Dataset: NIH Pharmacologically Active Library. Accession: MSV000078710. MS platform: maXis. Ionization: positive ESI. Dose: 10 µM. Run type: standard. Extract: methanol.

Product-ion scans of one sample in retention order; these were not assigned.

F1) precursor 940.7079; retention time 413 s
158.010 ... 55, 226.952 ... 64, 238.273 ... 74, 275.151 ... 77, 276.166 ... 71, 278.157 ... 61, 278.207 ... 56, 278.239 ... 59, 279.177 ... 67, 279.207 ... 61, 281.208 ... 73, 326.128 ... 67, 362.943 ... 56, 387.251 ... 61, 401.208 ... 61, 446.809 ... 58, 607.397 ... 68, 636.974 ... 68, 645.233 ... 65, 672.672 ... 74, 679.436 ... 67, 685.337 ... 59, 685.438 ... 1000, 686.291 ... 71, 686.441 ... 555, 687.052 ... 56, 687.439 ... 115, 703.457 ... 61

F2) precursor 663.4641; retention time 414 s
251.048 ... 100, 307.110 ... 101, 327.078 ... 415, 328.081 ... 86, 363.175 ... 54, 383.142 ... 912, 384.144 ... 180, 385.152 ... 57, 439.204 ... 1000, 440.207 ... 302, 441.201 ... 43, 495.266 ... 883, 496.269 ... 321, 497.279 ... 58, 551.326 ... 435, 552.332 ... 177, 607.388 ... 145, 608.394 ... 44

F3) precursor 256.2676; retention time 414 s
115.961 ... 229, 128.953 ... 314, 131.086 ... 288, 137.976 ... 131, 156.075 ... 301, 169.863 ... 190, 171.104 ... 647, 172.098 ... 242, 183.090 ... 268, 184.113 ... 248, 185.130 ... 111, 189.091 ... 190, 192.870 ... 85, 201.184 ... 248, 213.107 ... 274, 214.204 ... 281, 216.846 ... 222, 221.993 ... 248, 227.147 ... 229, 228.902 ... 183, 229.179 ... 33, 249.075 ... 405, 256.266 ... 1000

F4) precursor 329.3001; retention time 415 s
49.967 ... 174, 95.085 ... 126, 105.065 ... 123, 107.085 ... 148, 108.088 ... 161, 109.099 ... 293, 110.102 ... 148, 119.082 ... 148, 120.084 ... 116, 121.101 ... 203, 123.119 ... 135, 133.101 ... 432, 134.106 ... 158, 135.083 ... 135, 142.998 ... 129, 146.104 ... 135, 147.118 ... 129, 154.836 ... 126, 161.136 ... 465, 163.150 ... 145, 177.164 ... 1000, 178.159 ... 339, 179.082 ... 152, 189.162 ... 365, 192.191 ... 139, 240.068 ... 116, 248.043 ... 129, 273.246 ... 142

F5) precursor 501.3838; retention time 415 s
124.053 ... 660, 128.064 ... 925, 135.090 ... 830, 136.945 ... 793, 151.007 ... 604, 190.020 ... 717, 211.093 ... 905, 214.161 ... 830, 223.056 ... 680, 251.017 ... 774, 252.027 ... 830, 259.119 ... 963, 286.097 ... 963, 306.160 ... 547, 308.051 ... 849, 323.749 ... 585, 324.261 ... 755, 348.124 ... 642, 350.400 ... 755, 377.378 ... 642, 384.983 ... 774, 436.204 ... 566, 444.393 ... 623, 446.721 ... 566, 457.270 ... 963, 464.357 ... 698, 481.191 ... 566, 498.826 ... 1000

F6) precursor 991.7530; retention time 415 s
107.965 ... 126, 177.068 ... 119, 177.165 ... 561, 178.169 ... 109, 273.258 ... 133, 273.296 ... 121, 324.993 ... 128, 326.287 ... 109, 329.294 ... 649, 330.297 ... 174, 333.281 ... 135, 439.206 ... 295, 495.082 ... 163, 495.265 ... 789, 496.270 ... 391, 496.704 ... 112, 497.281 ... 163, 551.329 ... 533, 551.526 ... 112, 552.332 ... 335, 607.392 ... 1000, 608.394 ... 342, 609.394 ... 167, 663.274 ... 116, 663.448 ... 823, 664.467 ... 430, 685.439 ... 251, 686.433 ... 181

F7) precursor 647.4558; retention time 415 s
154.062 ... 152, 156.946 ... 141, 176.111 ... 221, 184.010 ... 198, 190.121 ... 145, 244.128 ... 160, 278.293 ... 163, 304.161 ... 224, 312.824 ... 156, 315.211 ... 148, 322.164 ... 156, 342.694 ... 202, 347.191 ... 217, 347.270 ... 186, 413.261 ... 186, 423.188 ... 167, 434.302 ... 175, 435.203 ... 167, 435.265 ... 152, 535.332 ... 243, 536.336 ... 281, 563.774 ... 194, 569.502 ... 163, 591.391 ... 186, 599.384 ... 190, 610.236 ... 160, 643.884 ... 148, 647.450 ... 1000

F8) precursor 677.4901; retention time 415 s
251.045 ... 66, 270.866 ... 77, 276.096 ... 78, 291.879 ... 71, 327.078 ... 120, 347.244 ... 74, 363.194 ... 71, 369.199 ... 68, 383.137 ... 328, 396.327 ... 83, 407.768 ... 98, 427.234 ... 78, 439.129 ... 72, 439.204 ... 446, 440.205 ... 287, 441.470 ... 68, 482.279 ... 71, 495.268 ... 1000, 495.343 ... 84, 496.265 ... 267, 511.265 ... 80, 551.331 ... 504, 552.323 ... 149, 553.316 ... 75, 607.387 ... 529, 608.371 ... 101, 663.448 ... 86, 677.480 ... 420

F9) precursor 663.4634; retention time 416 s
251.045 ... 74, 307.110 ... 64, 327.078 ... 419, 328.080 ... 88, 363.178 ... 41, 383.141 ... 789, 384.143 ... 181, 385.146 ... 47, 439.204 ... 1000, 440.206 ... 321, 441.206 ... 44, 495.265 ... 712, 496.268 ... 346, 497.273 ... 66, 551.329 ... 344, 552.332 ... 137, 607.393 ... 86

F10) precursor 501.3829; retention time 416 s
128.059 ... 691, 145.014 ... 600, 167.080 ... 491, 170.954 ... 673, 181.082 ... 836, 194.207 ... 509, 219.052 ... 909, 221.039 ... 618, 233.070 ... 727, 241.074 ... 727, 258.812 ... 1000, 267.936 ... 527, 294.021 ... 527, 329.175 ... 763, 339.782 ... 636, 343.143 ... 927, 351.164 ... 782, 368.736 ... 582, 377.335 ... 673, 390.170 ... 782, 397.160 ... 527, 412.795 ... 473, 424.064 ... 473, 433.191 ... 491, 485.286 ... 527, 496.220 ... 782, 499.128 ... 727, 499.392 ... 691

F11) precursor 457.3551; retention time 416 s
137.140 ... 72, 147.116 ... 120, 163.117 ... 98, 165.085 ... 118, 174.149 ... 109, 191.223 ... 85, 194.999 ... 83, 211.116 ... 68, 230.180 ... 79, 251.026 ... 92, 255.063 ... 70, 256.170 ... 68, 261.122 ... 74, 271.118 ... 96, 290.120 ... 76, 296.196 ... 94, 301.194 ... 79, 306.021 ... 55, 313.225 ... 94, 326.174 ... 74, 331.218 ... 81, 351.295 ... 81, 371.137 ... 76, 383.114 ... 111, 397.140 ... 76, 399.372 ... 90, 416.240 ... 52, 457.351 ... 1000

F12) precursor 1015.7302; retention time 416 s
148.122 ... 47, 192.823 ... 49, 285.894 ... 55, 297.025 ... 55, 328.702 ... 55, 345.758 ... 48, 349.231 ... 66, 350.307 ... 44, 352.217 ... 60, 353.251 ... 43, 355.274 ... 69, 356.252 ... 53, 650.369 ... 44, 663.443 ... 51, 670.810 ... 55, 682.422 ... 70, 682.952 ... 50, 683.441 ... 64, 685.435 ... 1000, 686.439 ... 567, 687.444 ... 142, 690.044 ... 51, 691.954 ... 56, 697.267 ... 47, 703.459 ... 51, 729.829 ... 52, 864.717 ... 49, 945.826 ... 50

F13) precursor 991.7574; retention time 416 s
100.889 ... 173, 121.100 ... 173, 177.163 ... 216, 189.160 ... 269, 193.122 ... 173, 240.268 ... 163, 243.975 ... 216, 328.078 ... 163, 329.292 ... 311, 330.305 ... 300, 336.256 ... 212, 439.198 ... 230, 483.000 ... 159, 495.260 ... 954, 496.252 ... 286, 551.333 ... 1000, 552.325 ... 216, 584.619 ... 180, 606.509 ... 163, 607.386 ... 576, 608.399 ... 322, 663.455 ... 675, 664.457 ... 339, 665.426 ... 166, 678.518 ... 163, 682.911 ... 173, 685.445 ... 261, 830.892 ... 166

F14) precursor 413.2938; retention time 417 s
76.980 ... 430, 133.096 ... 639, 143.093 ... 611, 147.120 ... 653, 148.120 ... 569, 160.088 ... 666, 165.087 ... 472, 169.153 ... 1000, 187.104 ... 569, 201.147 ... 625, 224.112 ... 819, 230.972 ... 625, 242.913 ... 569, 251.014 ... 916, 264.067 ... 472, 266.209 ... 486, 271.030 ... 722, 277.142 ... 597, 287.026 ... 653, 300.835 ... 625, 303.044 ... 569, 305.054 ... 403, 313.189 ... 597, 315.752 ... 458, 328.215 ... 444, 331.226 ... 500, 341.229 ... 569, 342.955 ... 472

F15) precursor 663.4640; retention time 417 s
251.048 ... 63, 307.106 ... 56, 327.079 ... 294, 328.083 ... 69, 383.140 ... 450, 384.145 ... 174, 439.204 ... 808, 440.208 ... 225, 495.266 ... 1000, 496.269 ... 262, 497.266 ... 67, 551.326 ... 336, 552.327 ... 159, 607.388 ... 129, 608.394 ... 59

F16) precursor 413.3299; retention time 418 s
117.070 ... 129, 147.120 ... 275, 159.123 ... 90, 161.138 ... 93, 216.210 ... 118, 217.124 ... 93, 248.984 ... 84, 252.021 ... 149, 263.010 ... 90, 270.025 ... 118, 273.184 ... 143, 282.228 ... 93, 287.040 ... 112, 289.212 ... 93, 293.056 ... 104, 297.231 ... 101, 305.051 ... 87, 310.266 ... 124, 311.090 ... 115, 311.312 ... 104, 327.099 ... 126, 327.167 ... 118, 337.259 ... 121, 345.145 ... 79, 369.215 ... 132, 378.450 ... 132, 401.112 ... 87, 413.330 ... 1000

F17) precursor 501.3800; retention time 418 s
118.099 ... 891, 153.056 ... 826, 175.908 ... 674, 175.958 ... 674, 180.170 ... 695, 194.091 ... 630, 214.076 ... 608, 219.208 ... 652, 234.153 ... 891, 247.047 ... 934, 247.091 ... 847, 251.162 ... 630, 257.216 ... 739, 273.181 ... 1000, 285.249 ... 847, 287.188 ... 478, 297.200 ... 782, 322.908 ... 500, 339.331 ... 891, 374.149 ... 760, 379.248 ... 826, 407.326 ... 543, 439.194 ... 674, 441.323 ... 674, 459.289 ... 978, 473.325 ... 869, 483.586 ... 826, 499.364 ... 478

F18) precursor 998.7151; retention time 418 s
186.217 ... 75, 189.116 ... 71, 224.126 ... 94, 246.025 ... 71, 250.185 ... 70, 299.128 ... 83, 332.212 ... 90, 336.187 ... 70, 336.254 ... 1000, 337.099 ... 112, 337.258 ... 221, 338.104 ... 73, 338.262 ... 143, 339.298 ... 80, 341.268 ... 78, 495.249 ... 109, 495.255 ... 83, 495.274 ... 126, 496.251 ... 105, 551.327 ... 78, 607.390 ... 112, 608.084 ... 73, 647.459 ... 78, 664.433 ... 104, 685.443 ... 201, 686.433 ... 179, 691.394 ... 92, 998.714 ... 71

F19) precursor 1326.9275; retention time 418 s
293.176 ... 98, 330.770 ... 94, 350.020 ... 98, 361.049 ... 119, 362.310 ... 88, 384.167 ... 90, 388.089 ... 90, 415.327 ... 121, 439.194 ... 160, 452.012 ... 88, 472.503 ... 92, 495.264 ... 849, 495.356 ... 92, 496.264 ... 319, 525.429 ... 94, 551.330 ... 665, 552.333 ... 419, 553.335 ... 151, 607.389 ... 523, 608.395 ... 665, 609.391 ... 151, 663.457 ... 1000, 664.387 ... 94, 664.457 ... 311, 665.459 ... 108, 686.418 ... 121, 746.424 ... 92, 773.428 ... 108

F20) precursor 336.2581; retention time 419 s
95.062 ... 65, 96.072 ... 70, 108.083 ... 79, 109.067 ... 73, 110.091 ... 98, 117.071 ... 78, 119.080 ... 71, 120.053 ... 71, 121.098 ... 68, 123.079 ... 71, 136.114 ... 117, 137.106 ... 122, 149.076 ... 78, 150.092 ... 251, 151.102 ... 68, 152.106 ... 172, 153.115 ... 68, 166.089 ... 125, 168.062 ... 90, 183.091 ... 85, 184.078 ... 74, 195.058 ... 82, 195.090 ... 389, 196.087 ... 100, 212.138 ... 71, 224.131 ... 1000, 225.129 ... 286, 226.131 ... 81

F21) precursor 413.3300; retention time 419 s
102.930 ... 655, 135.113 ... 1000, 147.116 ... 673, 148.118 ... 636, 161.138 ... 909, 168.085 ... 818, 170.013 ... 618, 186.092 ... 764, 194.960 ... 782, 210.270 ... 800, 234.958 ... 636, 242.910 ... 618, 259.058 ... 709, 265.093 ... 764, 265.210 ... 782, 269.006 ... 909, 269.027 ... 837, 293.070 ... 764, 305.060 ... 709, 307.063 ... 673, 307.088 ... 618, 323.065 ... 618, 345.337 ... 709, 355.316 ... 964, 363.121 ... 636, 367.751 ... 709, 368.698 ... 873, 397.426 ... 673

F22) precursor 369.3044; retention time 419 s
140.062 ... 818, 172.077 ... 1000, 185.000 ... 655, 193.044 ... 673, 250.113 ... 800, 272.135 ... 491, 309.166 ... 145, 329.248 ... 655, 329.775 ... 364, 331.262 ... 582

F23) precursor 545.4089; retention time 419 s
83.990 ... 735, 111.117 ... 755, 122.151 ... 612, 149.095 ... 775, 155.077 ... 775, 159.120 ... 653, 161.092 ... 1000, 244.909 ... 938, 259.199 ... 714, 263.120 ... 817, 269.868 ... 694, 270.994 ... 796, 308.302 ... 633, 369.329 ... 775, 373.160 ... 959, 374.245 ... 755, 397.009 ... 530, 421.682 ... 612, 424.511 ... 714, 438.127 ... 469, 447.251 ... 877, 455.420 ... 714, 491.201 ... 755, 503.192 ... 592, 511.341 ... 653, 512.922 ... 836, 516.910 ... 612, 542.436 ... 530

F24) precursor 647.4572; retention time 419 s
163.035 ... 604, 184.886 ... 546, 213.070 ... 407, 227.063 ... 395, 265.032 ... 395, 268.132 ... 383, 309.993 ... 616, 350.151 ... 674, 350.177 ... 326, 371.716 ... 442, 386.804 ... 488, 399.901 ... 395, 401.104 ... 372, 404.880 ... 535, 405.184 ... 465, 423.192 ... 372, 435.091 ... 349, 456.538 ... 488, 483.263 ... 360, 513.387 ... 477, 524.809 ... 639, 535.324 ... 1000, 535.365 ... 453, 536.321 ... 430, 560.047 ... 546, 591.391 ... 349, 603.411 ... 791, 624.443 ... 349

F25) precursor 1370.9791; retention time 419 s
337.029 ... 142, 381.328 ... 133, 386.969 ... 157, 394.005 ... 154, 447.891 ... 145, 460.057 ... 169, 495.170 ... 127, 495.265 ... 462, 503.808 ... 130, 551.317 ... 381, 551.414 ... 133, 552.338 ... 272, 595.090 ... 142, 607.394 ... 634, 608.394 ... 499, 609.390 ... 133, 646.371 ... 136, 663.453 ... 1000, 664.443 ... 474, 665.459 ... 257, 685.394 ... 175, 701.437 ... 133, 704.406 ... 199, 708.515 ... 435, 709.395 ... 127, 709.513 ... 142, 710.596 ... 139, 1130.558 ... 127

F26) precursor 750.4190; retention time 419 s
288.931 ... 135, 339.144 ... 142, 343.147 ... 182, 420.253 ... 142, 428.091 ... 146, 439.194 ... 201, 453.485 ... 164, 456.389 ... 150, 489.206 ... 157, 501.831 ... 150, 551.330 ... 175, 568.273 ... 139, 582.653 ... 153, 647.421 ... 146, 654.324 ... 139, 684.727 ... 146, 685.432 ... 599, 685.545 ... 201, 686.437 ... 270, 692.420 ... 157, 692.944 ... 215, 696.347 ... 164, 708.602 ... 157, 709.383 ... 785, 710.373 ... 489, 711.384 ... 1000, 712.392 ... 343, 714.900 ... 161

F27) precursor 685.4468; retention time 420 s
384.142 ... 555, 440.212 ... 888, 441.210 ... 728, 495.258 ... 531, 496.273 ... 981, 497.271 ... 1000, 575.259 ... 494, 608.369 ... 475, 608.410 ... 487, 609.376 ... 518

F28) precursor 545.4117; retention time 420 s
82.970 ... 733, 113.060 ... 467, 119.086 ... 583, 121.063 ... 700, 129.983 ... 667, 135.081 ... 783, 150.123 ... 867, 166.081 ... 667, 185.886 ... 517, 187.109 ... 533, 209.261 ... 733, 231.868 ... 500, 309.916 ... 884, 339.221 ... 700, 343.218 ... 800, 360.335 ... 583, 395.943 ... 517, 402.269 ... 550, 418.000 ... 750, 432.876 ... 1000, 471.180 ... 800, 475.397 ... 600, 491.042 ... 517, 505.284 ... 567, 507.366 ... 617, 525.502 ... 533, 543.377 ... 834, 543.419 ... 600

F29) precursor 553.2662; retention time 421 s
53.070 ... 522, 120.086 ... 478, 149.022 ... 492, 185.119 ... 582, 189.036 ... 478, 198.017 ... 478, 248.909 ... 582, 271.102 ... 761, 282.171 ... 612, 298.361 ... 492, 305.179 ... 448, 333.210 ... 537, 335.004 ... 642, 335.244 ... 612, 355.421 ... 866, 376.180 ... 627, 400.204 ... 717, 417.243 ... 448, 419.175 ... 1000, 420.192 ... 448, 421.490 ... 552, 491.404 ... 671, 498.440 ... 522, 534.349 ... 537, 549.276 ... 597, 550.625 ... 896, 551.349 ... 478, 551.639 ... 567

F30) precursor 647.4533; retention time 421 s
119.085 ... 360, 128.953 ... 342, 132.991 ... 450, 184.883 ... 369, 188.107 ... 450, 189.055 ... 387, 211.058 ... 369, 250.173 ... 369, 280.182 ... 333, 291.148 ... 342, 335.219 ... 324, 342.764 ... 378, 347.181 ... 360, 387.948 ... 324, 423.187 ... 333, 450.726 ... 324, 516.340 ... 477, 516.684 ... 396, 529.232 ... 360, 532.299 ... 369, 535.318 ... 1000, 535.359 ... 360, 536.315 ... 504, 581.856 ... 450, 591.110 ... 441, 599.725 ... 405, 628.288 ... 351, 643.919 ... 414

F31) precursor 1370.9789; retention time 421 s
284.836 ... 123, 328.107 ... 121, 359.157 ... 104, 430.912 ... 121, 437.173 ... 95, 495.269 ... 220, 496.278 ... 135, 496.319 ... 111, 551.331 ... 694, 552.331 ... 407, 589.635 ... 102, 594.192 ... 109, 607.392 ... 813, 608.397 ... 251, 609.406 ... 145, 610.345 ... 114, 663.453 ... 1000, 664.460 ... 609, 666.420 ... 107, 685.421 ... 171, 688.451 ... 104, 703.397 ... 97, 708.511 ... 280, 709.374 ... 147, 709.507 ... 163, 709.588 ... 118, 710.514 ... 180, 1212.434 ... 104

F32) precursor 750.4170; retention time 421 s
102.092 ... 191, 147.109 ... 216, 171.066 ... 199, 184.889 ... 158, 230.105 ... 203, 269.104 ... 261, 273.072 ... 174, 333.063 ... 191, 358.953 ... 220, 387.209 ... 158, 414.840 ... 203, 420.490 ... 199, 441.206 ... 166, 473.291 ... 174, 501.296 ... 203, 505.176 ... 162, 535.302 ... 195, 558.386 ... 199, 652.391 ... 191, 685.134 ... 203, 685.426 ... 639, 686.438 ... 286, 693.331 ... 237, 695.343 ... 224, 709.380 ... 813, 710.381 ... 1000, 711.370 ... 577, 712.391 ... 423

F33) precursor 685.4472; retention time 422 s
440.199 ... 398, 441.209 ... 387, 496.262 ... 471, 497.256 ... 696, 497.281 ... 1000, 552.337 ... 440

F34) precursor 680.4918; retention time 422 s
117.091 ... 47, 147.113 ... 57, 175.019 ... 46, 307.111 ... 105, 327.078 ... 162, 328.073 ... 46, 363.172 ... 90, 383.142 ... 290, 384.144 ... 57, 432.363 ... 49, 439.204 ... 507, 440.205 ... 193, 441.216 ... 88, 495.266 ... 1000, 496.271 ... 383, 497.275 ... 56, 497.322 ... 46, 541.263 ... 46, 551.326 ... 511, 552.326 ... 265, 553.331 ... 76, 553.365 ... 64, 607.388 ... 451, 608.394 ... 130, 609.392 ... 74, 663.452 ... 79, 664.472 ... 81, 664.561 ... 45

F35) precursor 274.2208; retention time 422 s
135.115 ... 58, 160.108 ... 58, 161.122 ... 65, 169.969 ... 74, 174.094 ... 134, 174.131 ... 107, 185.214 ... 82, 202.161 ... 67, 210.789 ... 60, 211.958 ... 82, 212.824 ... 63, 214.123 ... 58, 215.128 ... 92, 218.158 ... 106, 228.068 ... 57, 230.156 ... 147, 231.168 ... 65, 233.176 ... 63, 242.160 ... 88, 244.169 ... 147, 245.176 ... 131, 249.138 ... 86, 258.141 ... 78, 258.185 ... 1000, 259.189 ... 595, 259.254 ... 67, 260.198 ... 104, 261.157 ... 61

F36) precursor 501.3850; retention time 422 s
90.918 ... 693, 128.172 ... 885, 131.971 ... 731, 133.007 ... 231, 143.093 ... 788, 163.140 ... 1000, 165.093 ... 788, 193.050 ... 693, 272.835 ... 923, 278.815 ... 712, 299.827 ... 769, 316.690 ... 750, 319.853 ... 269, 322.254 ... 827, 323.115 ... 654, 362.185 ... 327, 367.343 ... 481, 373.225 ... 846, 391.725 ... 750, 420.306 ... 693, 423.052 ... 538, 454.180 ... 500, 457.295 ... 981, 489.020 ... 250, 491.267 ... 404, 499.426 ... 577

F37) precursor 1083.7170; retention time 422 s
153.055 ... 54, 171.139 ... 55, 173.071 ... 55, 205.908 ... 48, 249.110 ... 46, 309.125 ... 84, 349.841 ... 50, 372.272 ... 66, 377.324 ... 58, 409.297 ... 58, 419.250 ... 82, 419.335 ... 50, 421.254 ... 1000, 422.262 ... 168, 423.256 ... 142, 424.999 ... 64, 425.284 ... 414, 426.284 ... 80, 426.291 ... 55, 427.242 ... 59, 428.164 ... 50, 467.308 ... 53, 554.184 ... 52, 616.051 ... 50, 685.430 ... 132, 686.425 ... 142, 687.452 ... 111, 751.844 ... 49

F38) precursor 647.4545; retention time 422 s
119.089 ... 434, 148.130 ... 566, 150.052 ... 330, 184.881 ... 359, 204.130 ... 491, 211.145 ... 330, 216.163 ... 311, 226.970 ... 415, 251.039 ... 330, 263.113 ... 453, 263.866 ... 481, 317.200 ... 340, 371.183 ... 330, 392.186 ... 387, 420.747 ... 349, 423.196 ... 311, 424.232 ... 406, 461.257 ... 396, 505.883 ... 368, 511.521 ... 321, 514.749 ... 340, 535.327 ... 604, 536.324 ... 1000, 545.364 ... 415, 570.257 ... 415, 589.456 ... 330, 622.430 ... 349, 644.490 ... 434

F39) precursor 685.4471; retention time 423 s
385.138 ... 692, 440.205 ... 1000, 497.280 ... 641, 553.326 ... 898, 562.484 ... 675

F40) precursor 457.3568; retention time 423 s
56.905 ... 745, 86.095 ... 902, 104.971 ... 902, 111.117 ... 608, 172.067 ... 549, 174.096 ... 706, 175.148 ... 647, 180.857 ... 824, 193.138 ... 1000, 199.119 ... 608, 222.132 ... 922, 227.051 ... 451, 230.111 ... 627, 235.055 ... 883, 259.080 ... 412, 316.088 ... 530, 325.197 ... 745, 342.244 ... 647, 355.190 ... 765, 356.781 ... 490, 359.421 ... 608, 371.148 ... 451, 441.340 ... 981, 448.219 ... 431, 454.757 ... 726, 455.220 ... 451, 455.543 ... 569

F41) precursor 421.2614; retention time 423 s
98.066 ... 288, 107.050 ... 581, 125.062 ... 556, 132.083 ... 337, 136.046 ... 356, 141.955 ... 344, 149.127 ... 325, 153.056 ... 1000, 154.059 ... 306, 163.109 ... 300, 171.072 ... 575, 180.988 ... 288, 191.146 ... 300, 199.148 ... 275, 211.127 ... 275, 229.131 ... 288, 249.105 ... 288, 262.056 ... 294, 262.094 ... 281, 271.107 ... 400, 277.172 ... 288, 325.143 ... 281, 347.147 ... 319, 352.675 ... 562, 353.175 ... 325, 353.675 ... 288, 354.191 ... 325, 361.217 ... 281

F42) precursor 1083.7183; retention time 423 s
153.056 ... 88, 171.065 ... 65, 227.125 ... 52, 421.255 ... 1000, 422.259 ... 145, 423.266 ... 103, 685.433 ... 82, 686.435 ... 56

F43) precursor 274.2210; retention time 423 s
136.117 ... 469, 186.133 ... 319, 209.125 ... 433, 229.143 ... 354, 230.150 ... 292, 243.167 ... 203, 244.165 ... 319, 245.039 ... 381, 247.131 ... 283, 249.138 ... 195, 255.200 ... 327, 258.184 ... 1000, 258.763 ... 71, 259.198 ... 717, 260.200 ... 310, 272.180 ... 425

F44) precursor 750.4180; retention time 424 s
251.203 ... 115, 298.100 ... 110, 300.200 ... 121, 321.257 ... 113, 331.145 ... 142, 332.153 ... 115, 333.061 ... 115, 352.071 ... 123, 387.207 ... 113, 388.140 ... 110, 388.214 ... 113, 401.211 ... 144, 422.271 ... 123, 488.096 ... 126, 525.210 ... 123, 538.230 ... 123, 552.377 ... 113, 554.104 ... 118, 685.433 ... 756, 686.440 ... 386, 693.329 ... 213, 693.361 ... 299, 709.379 ... 1000, 710.387 ... 299, 711.380 ... 512, 712.341 ... 276, 712.384 ... 218, 720.391 ... 113

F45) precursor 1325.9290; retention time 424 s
383.141 ... 106, 384.143 ... 135, 403.347 ... 82, 439.217 ... 294, 440.199 ... 138, 458.781 ... 89, 466.732 ... 77, 493.656 ... 96, 495.263 ... 785, 496.268 ... 393, 497.272 ... 152, 510.580 ... 85, 537.385 ... 75, 551.324 ... 730, 552.330 ... 289, 553.320 ... 79, 561.121 ... 75, 579.601 ... 77, 580.809 ... 82, 606.269 ... 77, 607.390 ... 668, 607.459 ... 75, 608.395 ... 125, 609.401 ... 142, 658.122 ... 77, 663.452 ... 1000, 664.453 ... 352, 683.514 ... 94

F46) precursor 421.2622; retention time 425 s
95.085 ... 207, 102.871 ... 279, 125.059 ... 769, 129.118 ... 212, 133.913 ... 298, 135.046 ... 236, 147.113 ... 226, 153.055 ... 1000, 154.057 ... 289, 171.064 ... 486, 174.133 ... 274, 191.142 ... 221, 192.160 ... 260, 196.915 ... 240, 222.014 ... 293, 249.102 ... 289, 260.759 ... 216, 266.027 ... 221, 306.000 ... 207, 309.119 ... 370, 342.009 ... 221, 345.677 ... 308, 352.678 ... 250, 353.205 ... 245, 354.176 ... 236, 362.249 ... 240, 403.195 ... 370, 419.087 ... 216

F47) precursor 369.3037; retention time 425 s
105.071 ... 303, 147.114 ... 303, 149.141 ... 242, 167.124 ... 333, 198.124 ... 265, 200.090 ... 265, 212.147 ... 265, 239.134 ... 212, 262.091 ... 409, 282.268 ... 265, 285.101 ... 205, 295.149 ... 227, 297.121 ... 386, 301.094 ... 68, 310.357 ... 356, 311.210 ... 242, 313.887 ... 38, 324.096 ... 197, 324.146 ... 235, 335.991 ... 356, 366.302 ... 106, 367.263 ... 212, 369.299 ... 1000

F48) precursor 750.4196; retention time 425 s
118.103 ... 180, 119.883 ... 142, 145.062 ... 156, 172.064 ... 156, 203.108 ... 145, 277.073 ... 142, 307.080 ... 145, 307.175 ... 138, 320.046 ... 156, 333.057 ... 142, 368.339 ... 183, 447.137 ... 142, 495.260 ... 183, 504.286 ... 180, 533.682 ... 166, 544.356 ... 138, 685.431 ... 730, 686.432 ... 256, 693.344 ... 353, 694.369 ... 156, 695.356 ... 173, 696.371 ... 166, 709.381 ... 1000, 710.379 ... 848, 711.390 ... 360, 712.379 ... 332, 713.377 ... 152, 720.418 ... 166

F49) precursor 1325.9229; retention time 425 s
151.058 ... 90, 265.972 ... 98, 307.098 ... 88, 311.062 ... 104, 383.145 ... 112, 383.913 ... 106, 395.250 ... 96, 439.201 ... 202, 445.262 ... 86, 455.123 ... 86, 480.475 ... 106, 495.268 ... 846, 496.268 ... 311, 529.818 ... 98, 544.426 ... 104, 551.325 ... 982, 552.331 ... 118, 553.340 ... 245, 607.240 ... 94, 607.387 ... 826, 608.393 ... 461, 609.389 ... 204, 663.448 ... 1000, 664.455 ... 495, 665.442 ... 140, 668.580 ... 90, 685.432 ... 132, 1109.078 ... 96

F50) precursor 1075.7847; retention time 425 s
113.132 ... 114, 131.093 ... 91, 171.068 ... 89, 175.894 ... 109, 178.137 ... 111, 219.102 ... 107, 227.120 ... 91, 227.141 ... 100, 239.966 ... 96, 259.171 ... 105, 284.862 ... 87, 292.923 ... 89, 378.415 ... 85, 385.252 ... 100, 399.479 ... 100, 411.103 ... 82, 412.848 ... 89, 413.265 ... 214, 413.324 ... 1000, 414.321 ... 354, 414.421 ... 87, 417.253 ... 85, 517.485 ... 134, 583.316 ... 94, 685.437 ... 474, 686.432 ... 274, 687.449 ... 149, 783.539 ... 98

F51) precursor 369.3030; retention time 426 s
150.093 ... 673, 184.889 ... 469, 208.157 ... 959, 209.160 ... 449, 209.949 ... 612, 211.159 ... 1000, 217.118 ... 755, 227.126 ... 877, 232.141 ... 653, 235.993 ... 877, 240.052 ... 429, 241.090 ... 837, 242.129 ... 837, 292.147 ... 490, 299.063 ... 592, 310.136 ... 530, 331.182 ... 857
